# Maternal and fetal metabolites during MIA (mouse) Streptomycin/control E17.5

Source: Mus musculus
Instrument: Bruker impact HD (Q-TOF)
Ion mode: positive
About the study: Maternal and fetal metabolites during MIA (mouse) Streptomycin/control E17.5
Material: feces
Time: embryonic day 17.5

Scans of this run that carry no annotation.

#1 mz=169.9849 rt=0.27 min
169.9868|1000
110.0200|98
152.0326|92
152.0707|57
147.0270|55
109.9962|35
124.9192|31

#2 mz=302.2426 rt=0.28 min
243.1694|1000
302.2443|352
244.1739|136
184.0626|114
199.1416|104
286.1365|63
185.0910|57
215.1753|45
118.0876|43
84.0805|35
286.0997|35
235.1079|34
122.0908|30
130.0846|30
186.0829|30
168.0642|28
213.1191|27
195.0087|26
160.1356|25
228.1270|25
287.1321|25
184.0947|25
240.1344|24
190.0819|23
215.1000|22
189.1230|21

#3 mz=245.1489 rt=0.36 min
245.1497|1000
156.9821|72
193.0003|71
174.9937|52
112.0482|48
113.0369|47
199.1153|40
140.0686|38
202.1419|34
210.1208|31
215.1439|31
162.0594|30
143.0569|29
85.0252|28
186.0858|28
209.0405|28
128.0709|26
182.0792|25
143.1165|24
118.0450|23
132.0813|23
153.0170|23
200.1195|23
235.0809|23
174.0361|22
220.9856|22
125.0723|22
129.0547|22
156.1208|22
163.0854|22
200.0976|22
130.0548|21
162.9843|21
165.0883|21
217.9811|21
225.0987|21

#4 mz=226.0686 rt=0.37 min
226.0662|1000
163.0577|156
85.0330|117
209.0871|100
142.0835|96
182.0917|89
199.0152|87
200.0551|87
117.0567|80
205.0060|78
134.0830|74
145.0499|74
210.0891|74
143.0611|72
161.9078|72
163.0920|65
203.0082|65
164.0123|63
180.0820|63
110.0587|61
162.0548|61
124.0591|52
164.1718|52
180.9985|52
218.1505|52
114.0644|48
177.1362|48
136.0800|46
139.0244|46
164.0671|46
182.9594|46
186.9920|46
197.0483|43
112.0520|41
178.0605|41
202.9577|41

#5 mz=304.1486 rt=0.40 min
304.1504|1000
84.0818|436
185.0902|388
141.1027|308
98.0610|293
114.0542|271
199.1332|261
132.0887|255
302.1783|255
288.1105|245
150.0557|218
235.0939|213
302.0889|213
302.1469|213
256.1290|202
111.0353|192
121.0013|192
147.1118|192
185.0523|186
214.1208|186
285.1150|186
126.0235|181
186.0743|181
266.0718|175
76.0387|170
187.1122|170
197.0712|170
225.1422|170
286.1458|170
243.1716|165
257.1140|165
203.0804|160
215.1115|160
258.1158|160
267.1262|160
290.0240|160

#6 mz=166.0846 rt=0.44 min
166.0842|1000
120.0812|984
121.0850|240
149.0582|122
125.9851|82
146.8876|48
145.0663|47
94.0567|46
147.0462|46
93.0701|44
123.0422|44
146.9508|44
131.0493|42
137.1313|42
150.0175|41
142.0365|38
163.0475|38
84.9569|36
104.0584|33
122.0233|33
95.0531|32
102.9725|32
103.0521|31
124.0435|30
119.0103|26
125.9642|26
135.0234|25
156.0513|25
122.0602|23
136.9559|23
119.0462|22

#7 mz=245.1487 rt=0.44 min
245.1500|1000
130.0862|106
114.0641|90
118.0885|88
126.0168|75
126.0365|71
156.0395|69
196.0754|63
138.0545|62
228.1274|62
176.9829|60
127.0507|58
160.0820|58
193.0119|58
198.0082|56
186.0584|54
196.0319|54
229.1169|52
141.8265|48
174.9881|48
184.0584|48
189.0412|48
234.0522|48
144.0367|46
154.0469|46
180.0646|44
176.0041|42
227.1015|42
158.0831|40
218.0381|40
122.0987|37
192.9890|35
85.0294|33
82.0686|31
183.1138|31
113.0318|27

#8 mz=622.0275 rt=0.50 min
622.0309|1000
540.0074|126
349.9654|77
475.9946|53
309.9408|48
247.9332|46
125.9909|37
417.0695|34
418.9746|33
477.9892|33
502.0322|33
229.9160|32
333.0299|32
191.9611|31
249.0093|31
264.1444|31
397.0082|30
274.9348|29
539.9656|28
267.0652|27
175.0779|26
420.9056|26
454.1552|26
391.9679|25
393.9708|25
415.0173|25
507.1420|25
168.1001|25
276.0513|25
440.0976|25
151.0353|24
227.9901|24
353.1644|24
269.9407|23
331.9491|23
413.9731|23

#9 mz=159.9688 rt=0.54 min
159.9685|1000
97.9699|394
141.9612|282
113.9628|266
86.0969|162
129.0270|154
84.9596|143
125.0608|135
100.0727|120
140.9540|120
142.0853|120
97.0628|112
147.1139|104
107.9501|93
137.0466|93
149.0118|89
128.9530|85
132.0775|73
133.0657|73
150.0087|70
86.0357|62
115.9812|62
144.0442|62
117.9539|54
144.1042|46

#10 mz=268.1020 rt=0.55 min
137.0439|1000
136.0625|323
182.0877|244
150.0474|180
160.9978|175
268.1041|175
224.1845|157
261.9887|157
120.0389|152
228.9996|147
148.0743|143
151.0821|138
179.0905|124
219.1785|124
201.1118|115
166.0972|111
223.0715|111
119.0292|106
152.0517|106
154.9774|106
149.0875|101
203.0607|101
136.0414|97
166.0631|97
176.9815|97
181.1365|97
250.1277|97
154.0871|92
196.0678|92
216.9681|92
229.1148|88
179.0359|83
244.9280|83
226.9687|78
100.0747|69
198.0586|69

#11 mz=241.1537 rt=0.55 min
241.1541|1000
222.0872|52
134.0474|47
136.0399|46
135.0672|43
144.9875|43
195.1212|42
217.0616|36
105.0664|33
120.0408|33
170.0848|33
156.0321|30
162.0921|29
197.0894|29
152.0586|27
178.0793|27
85.0872|26
94.0665|26
151.8837|25
198.0385|25
223.0663|25
233.0337|25
217.9995|23
148.0762|22
230.9962|22
203.0569|21

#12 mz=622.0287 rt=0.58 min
622.0270|1000
540.0016|79
289.9422|53
455.9976|33
477.9924|30
331.9524|29
492.6791|28
208.8955|27
351.9567|27
250.9114|26
352.0253|26
274.0971|25
305.0744|25
204.9662|24
223.1809|24
243.0570|24
393.9628|24
423.1200|24
576.9883|24
619.9373|24
276.0216|23
392.9839|23
186.0759|22
228.0879|22
495.9773|22
618.9834|22
475.9853|21
269.9321|21
287.9484|21
353.9663|21
512.8691|21
193.0472|20
198.9736|20
341.2321|20
365.1635|20
559.0783|20

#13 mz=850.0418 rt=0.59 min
808.0048|1000
809.0082|188
675.9778|156
630.1918|83
359.9488|81
569.1012|79
810.0208|69
248.9234|61
550.1149|61
388.9898|60
451.9565|58
543.9743|58
337.0823|56
708.1799|56
163.0506|54
451.0153|54
113.0568|52
247.1873|52
360.9350|52
474.1725|50
524.9377|50
556.0821|50
627.0374|50
175.0958|48
266.9274|48
336.0100|48
345.0771|48
370.9116|48
486.8983|48
205.9566|46
325.9557|46
410.9911|46
842.0827|46
199.9941|44
269.0956|44
551.9587|44

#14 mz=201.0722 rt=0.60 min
201.0726|1000
140.0683|330
168.0430|175
168.1402|165
179.0379|165
135.0289|146
182.0777|146
141.0460|123
183.0659|123
160.9640|118
153.9885|113
154.0505|113
158.9585|109
178.1118|104
144.0995|99
175.1199|99
113.0597|94
159.9656|94
177.9720|94
189.1111|94
118.0800|90
135.9410|85
176.9711|85
101.0060|80
177.0518|80
183.0909|80
192.0466|80
138.0867|76

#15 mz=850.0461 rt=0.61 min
807.9976|1000
850.0484|400
809.0087|225
675.9828|74
451.9463|62
807.5594|62
583.9802|60
261.0508|51
354.0017|51
447.9981|50
493.0031|50
315.9393|49
606.5452|49
808.8254|46
813.2369|46
388.9890|44
563.9836|44
472.1839|43
536.0095|43
543.9413|40
543.9625|40
414.1780|38
208.9236|37
215.0550|37
283.9903|37
237.0958|35
430.1584|35
807.8378|35
339.9388|34
403.0402|34
568.2031|34
605.0554|34
608.7256|34
807.8614|34
600.9326|32
775.2588|32

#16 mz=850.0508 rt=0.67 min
807.9960|1000
850.0439|335
809.0006|201
675.9782|114
563.9796|74
431.9575|62
328.9567|57
628.0186|57
551.0723|56
243.9452|54
225.0854|52
654.2784|52
338.0373|47
511.2749|47
807.8765|47
246.9224|46
477.9289|46
808.3376|46
227.9251|44
531.0403|42
590.2095|42
274.1082|39
303.0736|39
417.9171|39
430.9636|39
450.1735|39
808.5988|39
241.9481|38
264.9334|38
568.8447|38
658.9785|38
359.9442|36
415.9698|36
424.0802|36
599.8787|36
675.0313|36

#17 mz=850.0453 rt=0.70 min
808.0027|1000
809.0092|254
850.0461|222
675.9865|103
563.9644|59
583.9716|57
83.0609|54
662.9664|54
803.5595|54
501.0161|52
394.9115|49
397.7998|46
237.9354|44
407.0901|44
473.0783|44
165.9385|42
451.9600|42
457.9497|42
481.1611|41
807.6624|41
807.7772|41
808.9255|41
175.9973|39
359.9426|39
714.0350|39
834.7789|39
297.9486|37
441.0596|37
669.0724|37
807.8774|37
245.9375|36
267.0158|36
403.9565|36
541.9647|36
695.9592|36
847.0752|36

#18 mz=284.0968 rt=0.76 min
152.0576|1000
153.0526|184
265.1836|121
152.0284|115
121.0987|85
178.0872|85
246.1062|82
239.0530|79
281.0550|79
169.0951|75
86.0945|72
117.0888|72
180.0825|72
140.0744|66
150.0753|66
189.0632|62
107.0809|59
159.0367|59
264.2246|59
265.0903|59
135.0281|56
244.9874|56
248.2490|56
264.0832|52
141.1018|49
237.1237|49
269.0251|49
224.9206|46
266.3297|46
137.0589|43

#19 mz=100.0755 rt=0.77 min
100.0766|1000
97.0258|109
88.0086|86

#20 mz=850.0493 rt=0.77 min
807.9991|1000
850.0511|584
675.9855|130
152.0567|86
808.9985|82
675.9556|73
555.4769|68
807.8777|64
164.9622|59
543.9567|59
246.0394|57
442.9858|57
269.0914|55
339.9889|55
511.9577|55
163.0485|53
676.9747|51
331.9674|49
359.9588|48
409.1667|48
591.1134|48
635.9834|46
411.9474|44
561.1905|44
693.9880|44
240.9964|42
448.1163|42
591.1847|42
188.9869|40
322.0919|40
433.9389|40
232.9263|38
247.0130|38
406.0122|38
496.9898|38
808.9243|38

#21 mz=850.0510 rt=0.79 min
808.0043|1000
850.0493|388
808.9979|216
675.9721|187
388.9773|135
693.9907|135
655.9717|95
292.9283|87
362.1513|84
503.1008|84
678.9775|84
296.1259|82
140.0690|79
211.9461|79
228.9091|79
624.0157|79
807.4031|77
347.9716|74
431.9657|74
322.0410|71
246.9007|69
451.9739|66
225.0796|63
440.9691|63
518.0144|63
540.7919|63
549.5661|63
245.9305|61
323.1840|61
481.9601|61
517.8271|61
720.9688|61
721.8182|61
128.0992|58
221.9597|58
266.0733|58

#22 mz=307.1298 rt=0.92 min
132.0846|1000
307.1342|638
138.0563|217
170.0866|200
233.0526|157
175.0209|149
183.0696|149
184.0222|145
192.9993|140
208.9435|140
261.1534|132
299.0515|132
160.0554|128
263.0548|128
197.0399|123
245.0461|119
286.9872|119
290.1034|119
245.1185|115
250.1157|115
225.1002|111
236.1690|111
130.0661|106
192.9079|106
174.0945|102
220.0906|102
195.0090|98
277.0251|98
171.0706|94
305.1990|94
134.9731|89
186.0323|89
249.9901|89
259.9926|85
144.9808|81
148.0043|81

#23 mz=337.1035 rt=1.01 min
337.1022|1000
278.0995|174
333.1588|170
237.0570|130
333.2235|130
299.9922|113
279.8396|109
249.0007|104
128.0483|100
186.9494|100
209.0429|100
257.0619|100
306.9777|100
147.0462|96
213.0423|96
221.9869|96
262.0675|96
298.1581|96
313.2054|96
197.1169|91
206.0049|91
263.1373|91
200.1002|87
211.1315|87
174.9919|83
204.0682|83
239.0358|83
277.0637|83
318.1910|83
319.2253|83
166.9711|78
168.0813|78
174.0372|78
240.9777|78
335.1208|78
187.0361|74

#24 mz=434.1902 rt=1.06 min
434.1908|1000
169.0983|156
371.1366|106
195.0609|91
308.2083|88
201.0654|85
240.1685|82
337.0990|82
84.0778|79
144.0091|76
178.0830|74
215.0906|74
287.1206|74
287.1477|74
388.2473|74
419.0601|74
153.1007|71
221.0109|71
275.1181|71
146.1080|68
198.0760|68
279.8816|68
155.1102|65
191.0853|65
328.1790|65
385.0293|65
123.0608|62
160.1171|62
332.1044|62
183.0562|56
419.1787|56
282.9367|53
126.0569|50
275.0962|50
403.2416|47
417.0730|47

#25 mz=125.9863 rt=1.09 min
84.9596|1000
80.9931|84
102.9648|63
125.9858|48

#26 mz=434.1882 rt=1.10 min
434.1887|1000
169.0958|131
418.1719|103
219.1446|97
335.1694|84
410.9151|81
167.0030|78
225.0638|78
227.0591|78
397.1089|78
304.1323|75
319.0778|72
411.2607|70
233.0275|67
238.9011|67
257.1988|67
345.1669|67
396.1057|67
418.1011|67
173.0876|64
179.0632|64
201.0842|64
237.9856|64
223.1101|61
238.0860|61
304.0458|61
392.1811|61
118.0332|59
224.0989|59
352.1849|59
361.9740|59
371.9779|59
259.0583|56
262.0916|56
295.1274|56
414.1355|56

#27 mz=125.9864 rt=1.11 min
84.9614|1000
102.9695|289
113.0389|91
97.0083|79
116.9642|60

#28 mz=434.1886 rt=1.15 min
434.1847|1000
392.1778|146
416.1734|133
364.9242|129
374.2093|110
347.2008|100
358.1213|91
395.1237|91
224.0079|87
285.0578|87
387.2286|87
248.0022|84
389.1379|84
227.1402|81
86.0601|78
212.0917|78
249.0812|78
271.0569|78
328.7874|78
201.0727|74
169.0991|71
401.1227|71
420.1353|71
183.1120|68
323.1606|68
363.1055|68
228.0784|65
229.0427|65
257.1950|65
304.1184|65
315.1213|65
345.1913|65
389.2072|65
231.0174|61
247.9682|61
344.1652|61

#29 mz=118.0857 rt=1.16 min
118.0858|1000
93.0681|51

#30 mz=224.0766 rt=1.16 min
178.0730|1000
224.0753|613
179.0779|287
159.9678|213
182.9861|160
148.0574|124
121.0688|121
148.9781|106
187.0900|106
163.0372|103
180.0634|85
95.0483|82
177.0581|82
174.9848|78
150.0647|74
177.0034|67
186.0906|67
178.0406|60
145.0976|57
176.2245|43

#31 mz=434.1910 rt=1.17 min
434.1912|1000
169.1047|126
201.0680|103
415.0831|98
405.0150|95
182.1361|88
371.0950|83
227.1257|75
377.8640|75
409.2672|75
175.0038|70
304.1560|68
387.1048|68
179.0315|65
255.1018|65
386.1600|65
404.0406|65
252.0855|63
260.0762|63
114.0620|60
215.0835|60
222.1588|60
235.0500|60
406.1339|60
178.0696|58
335.0075|58
173.0744|55
283.0768|55
299.0676|55
333.1414|55
413.0546|55
432.1917|55
215.0014|53
301.9359|53
347.1494|53
364.0038|53

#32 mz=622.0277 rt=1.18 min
622.0302|1000
540.0055|121
247.9340|89
246.9219|85
413.9727|78
477.9951|56
351.4323|51
245.9388|49
228.7504|48
331.9584|46
455.9923|40
558.0154|40
229.9199|36
289.9399|36
332.9488|35
393.9819|35
250.9055|34
238.9687|33
477.8213|33
202.0410|32
220.1239|32
490.5830|31
517.0748|30
246.0677|28
270.9340|28
186.0848|27
309.9483|27
249.0013|26
174.9697|25
583.3956|25
212.9151|24
303.9733|24
307.0778|24
345.1226|24
415.9620|24
542.0005|24

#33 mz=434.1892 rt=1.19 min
434.1895|1000
169.0923|152
306.1297|95
432.2085|92
161.0709|90
99.9502|83
276.9487|81
210.9279|76
363.3477|76
182.0947|74
206.0963|74
240.1784|74
319.7055|72
366.8446|72
85.0873|69
325.1586|69
332.1295|69
129.0545|67
410.1214|67
203.0098|65
319.0881|65
220.1157|60
253.9981|60
303.1865|60
335.7479|60
344.1690|60
243.0166|58
394.0509|55
259.0611|53
351.0973|53
367.2092|53
97.1007|51
155.0428|51
203.0671|51
153.1031|48
244.1869|48

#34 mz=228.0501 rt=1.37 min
228.0480|1000
219.1339|258
133.0284|159
120.0851|155
105.0045|147
168.0656|147
209.0920|147
200.0637|143
206.0439|143
163.9551|139
212.1106|139
192.0700|135
107.0591|131
183.0344|131
186.0344|127
99.0393|115
215.0615|115
130.0867|111
140.0674|111
173.9812|111
206.1114|111
133.0993|107
179.0810|107
162.9650|103
210.1179|103
213.1158|103
146.0923|99
154.0862|99
189.7696|99
212.1644|95
152.1075|91
105.0290|87
114.0548|87
156.0691|87
194.0813|87
166.0202|83

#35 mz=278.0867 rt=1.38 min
278.0867|1000
232.0809|779
260.0779|509
202.0715|383
128.0698|311
204.0880|297
233.0857|230
240.1344|212
260.1495|207
233.0590|203
201.1715|180
84.0797|167
189.0995|167
148.0324|153
234.0766|144
261.1527|144
183.1146|140
270.1494|140
136.0736|135
201.1214|135
217.1172|135
205.0696|131
142.0576|126
192.1564|126
123.9295|122
129.0106|122
266.0461|122
86.0037|117
138.0565|117
207.0611|117
115.0839|113

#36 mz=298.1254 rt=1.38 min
280.1170|1000
152.0569|519
296.1113|504
192.0275|488
192.0106|434
126.0891|403
162.0885|356
263.1076|341
275.1034|341
150.0536|333
166.0780|333
187.1229|333
177.0560|302
236.0862|302
131.0022|287
219.0805|287
262.0585|287
149.0672|279
197.0443|279
144.0999|271
198.0868|271
222.0945|271
283.0833|271
177.0825|264
86.0314|256
201.0922|256
179.0904|248
258.1265|248
198.1514|240
221.0609|240
225.0531|240
241.0514|240
254.1107|240
120.0821|233
123.0927|233
136.0838|233

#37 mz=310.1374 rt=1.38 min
308.1042|1000
130.0825|917
308.1698|905
310.1375|738
246.1616|714
112.0550|643
129.1036|643
178.0698|643
125.0423|607
247.2271|607
154.0853|595
216.1013|595
206.0729|572
182.0808|560
262.1619|548
132.0748|536
213.0773|536
279.1479|464
248.1017|452
170.0152|440
149.0591|428
202.0356|417
239.0331|417
120.0834|405
165.0343|405
207.0556|405
126.0529|393
187.0735|393
257.0990|393
263.1398|393
123.0877|381
235.1054|381
238.1307|381
260.0358|381
224.0884|369
238.0439|369

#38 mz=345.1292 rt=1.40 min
345.1310|1000
343.1495|148
327.1220|140
284.1134|124
302.1274|107
343.1057|103
134.0625|86
259.1310|81
114.0600|78
84.0810|75
166.0969|75
196.0843|73
326.1636|71
216.0959|68
89.0588|66
110.0700|66
132.0394|66
262.0773|66
343.2026|66
327.1570|64
129.1016|62
328.1089|62
214.0826|58
242.0939|58
271.0888|56
152.0643|55
191.1167|55
312.0725|55
244.9166|54
308.1171|54
323.1869|54
331.1305|54
158.1225|52
162.1267|51
231.0797|51
121.0771|49

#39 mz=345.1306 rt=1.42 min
345.1305|1000
343.1626|202
343.1240|193
327.1196|188
116.0692|148
181.0979|144
302.1237|130
185.1677|111
132.0781|105
194.0751|104
326.1287|90
343.2222|88
97.0273|86
325.0680|84
155.0990|83
240.1385|83
329.1167|83
315.1124|81
195.0758|79
233.1345|76
162.0560|72
204.1239|72
139.0193|70
328.1606|70
269.0714|69
312.1532|69
226.0809|67
238.1414|63
311.1496|63
118.0901|62
143.0864|62
201.1109|62
215.1322|62
303.0591|62
336.9963|62
202.0766|60

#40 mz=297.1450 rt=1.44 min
297.1472|1000
295.1661|407
192.0291|287
262.0691|159
84.0795|156
280.1133|111
126.0535|106
222.0712|92
218.0491|91
244.0572|89
255.1380|82
232.0630|78
236.1332|77
295.2086|75
247.0566|71
250.1215|71
148.1161|68
204.1088|67
279.1705|64
147.1111|63
253.1504|63
161.1097|61
175.0822|59
219.0532|59
224.1091|59
172.1157|57
178.0900|54
281.0826|54
282.0716|54
163.0761|53
251.1304|52
252.1311|49
254.1493|49
264.0850|49
286.1296|49
287.1103|49
